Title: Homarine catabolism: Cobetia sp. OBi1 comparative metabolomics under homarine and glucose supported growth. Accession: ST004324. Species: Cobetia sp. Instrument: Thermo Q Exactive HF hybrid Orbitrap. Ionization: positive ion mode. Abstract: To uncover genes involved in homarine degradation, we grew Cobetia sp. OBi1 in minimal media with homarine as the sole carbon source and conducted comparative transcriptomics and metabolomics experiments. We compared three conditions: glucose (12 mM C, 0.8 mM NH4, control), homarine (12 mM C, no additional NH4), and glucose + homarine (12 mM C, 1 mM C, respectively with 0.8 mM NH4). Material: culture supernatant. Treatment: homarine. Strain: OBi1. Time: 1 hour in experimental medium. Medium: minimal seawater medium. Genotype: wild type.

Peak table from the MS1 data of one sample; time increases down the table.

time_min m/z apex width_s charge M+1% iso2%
10.75 248.137 3.5e4 7 - - -
10.75 170.118 2.3e4 71 - - -
10.75 199.094 2.2e4 9 - - -
10.77 134.101 4.9e4 13 - - -
10.77 100.040 2.3e4 102 - - -
10.77 353.142 2.2e4 12 - - -
10.77 133.064 1.9e4 32 - - -
10.77 220.170 1.9e4 21 - - -
10.77 283.009 1.9e4 28 - - -
10.78 161.092 1.1e5 14 - - -
10.78 137.038 2.7e4 13 - - -
10.78 397.399 2.1e4 6 - - -
10.78 170.998 2.0e4 13 - - -
10.80 196.063 3.5e4 15 - - -
10.80 213.074 2.2e4 15 - - -
10.80 137.071 2.0e4 34 - - -
10.81 286.249 2.2e4 22 - - -
10.81 71.050 2.0e4 11 - - -
10.88 106.087 1.9e5 8 - - -
10.88 147.077 1.1e5 15 - - -
10.88 252.145 7.4e4 110 - - -
10.88 130.050 7.2e4 16 - - -
10.88 133.061 4.3e4 20 - - -
10.88 310.045 2.8e4 30 - - -
10.88 280.993 2.4e4 40 - - -
10.88 142.004 2.3e4 34 - - -
10.88 469.939 2.2e4 11 - - -
10.88 160.023 2.0e4 22 - - -
10.88 191.111 1.9e4 30 - - -
10.89 178.123 3.5e4 213 - - -
10.89 246.243 2.1e4 12 - - -
10.89 371.328 1.8e4 6 - - -
10.91 140.107 2.1e4 19 - - -
10.91 177.114 1.8e4 20 - - -
10.92 102.067 3.0e4 52 - - -
10.94 141.114 2.0e4 46 - - -
10.94 210.197 1.8e4 22 - - -
10.95 213.160 3.0e4 65 - - -
10.95 417.054 2.3e4 13 - - -
10.95 376.041 2.3e4 7 - - -
